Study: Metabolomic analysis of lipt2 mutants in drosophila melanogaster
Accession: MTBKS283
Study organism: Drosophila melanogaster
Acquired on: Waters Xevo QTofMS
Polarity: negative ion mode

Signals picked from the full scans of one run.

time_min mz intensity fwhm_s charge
10.71 535.078 6.0e1 5 2
10.71 142.018 2.3e1 5 -
10.83 119.034 4.7e1 76 -
10.90 202.989 3.5e1 8 -
10.97 212.978 7.9e1 7 -
11.00 168.990 9.6e1 8 1
11.00 202.987 3.5e1 16 -
11.21 383.299 2.4e1 5 -
11.22 239.073 1.9e1 6 -
11.23 397.308 2.6e1 10 -
11.27 202.983 2.7e1 5 -
11.32 887.400 5.5e1 5 2
11.36 142.974 3.3e1 55 -
11.37 159.102 1.8e2 6 -
11.39 156.990 8.9e1 162 -
11.44 202.985 2.8e1 7 -
11.44 142.021 2.0e1 25 -
11.53 217.004 6.8e1 15 1
11.53 201.112 3.8e1 4 -
11.55 217.002 6.0e1 36 1
11.59 119.033 4.5e1 33 1
11.62 202.988 2.0e1 17 -
11.78 142.021 2.4e1 8 -
11.85 156.100 1.9e1 8 -
11.86 274.164 3.1e1 6 -
11.87 288.178 2.3e1 5 -
11.88 202.985 2.0e1 9 -
12.09 142.020 2.4e1 8 -
12.27 415.161 1.4e2 3 1
12.28 401.143 1.3e2 6 -
12.29 391.118 3.8e1 6 -
12.32 119.034 5.4e1 55 -
12.35 156.990 9.7e1 51 -
12.35 217.003 3.5e1 7 -
12.36 142.021 2.1e1 12 -
12.51 129.093 2.2e1 6 -
12.51 142.018 1.8e1 8 -
12.57 128.958 1.8e1 6 -
12.69 73.029 5.9e1 4 -
12.70 142.973 3.5e1 36 -
12.71 226.145 1.1e2 4 -
12.71 273.056 9.8e1 5 -
12.72 273.051 1.0e2 5 -
12.72 218.983 2.9e1 6 -
12.74 262.978 2.4e1 6 -
12.78 200.126 2.7e1 8 -
12.81 435.107 1.1e2 4 1
12.81 217.007 2.1e1 5 -
12.82 142.020 3.4e1 27 -
12.88 142.973 2.8e1 11 -
13.07 217.007 2.0e1 5 -
13.12 267.103 1.4e2 5 -
13.12 96.968 2.7e1 4 -
13.17 128.958 1.8e1 11 -
13.25 299.233 2.4e1 4 -
13.33 143.107 8.1e1 6 -
13.38 156.991 9.4e1 91 -
13.49 142.976 2.9e1 6 -
13.51 177.094 2.0e1 6 -
13.53 119.035 5.4e1 75 -
13.54 142.974 2.6e1 3 -
13.55 142.020 2.5e1 31 -
13.69 142.018 2.9e1 11 -
13.73 187.134 1.5e3 4 1
13.73 143.108 7.1e1 4 -
13.73 269.138 3.0e1 6 -
13.73 187.381 3.0e1 4 -
13.81 193.087 1.7e3 4 1
13.81 775.295 1.7e1 6 -
13.86 142.980 2.0e1 8 -
13.87 211.133 3.0e1 4 -
13.87 142.021 3.0e1 34 -
13.89 239.059 2.0e2 5 -
13.90 223.028 2.9e1 8 -
13.91 387.195 4.8e1 4 -
13.94 239.130 3.8e1 3 -
13.95 383.293 3.6e2 4 1
13.95 397.309 3.5e2 4 1
13.95 373.264 3.1e2 4 1
13.95 342.195 2.5e1 3 -
13.96 293.177 1.3e2 4 -
13.96 376.271 2.2e1 3 -
13.96 337.284 2.0e1 6 -
13.97 300.182 1.1e2 3 -
13.97 329.236 6.4e1 6 -
13.97 142.975 2.2e1 15 -
13.98 141.016 4.5e2 296 -
13.98 182.987 3.7e1 16 -
13.98 100.933 2.3e1 7 -
13.98 89.023 1.7e1 20 -
14.04 182.990 4.3e1 22 -
14.07 511.093 2.2e1 6 -
14.10 213.151 3.3e2 4 1
14.11 329.236 5.3e1 5 -
14.12 157.123 2.1e2 4 -
14.14 373.263 2.5e1 6 -
14.15 230.178 3.2e1 3 -
14.16 326.201 5.8e1 7 -
14.17 473.221 8.9e2 4 1
14.17 459.205 3.5e2 4 1
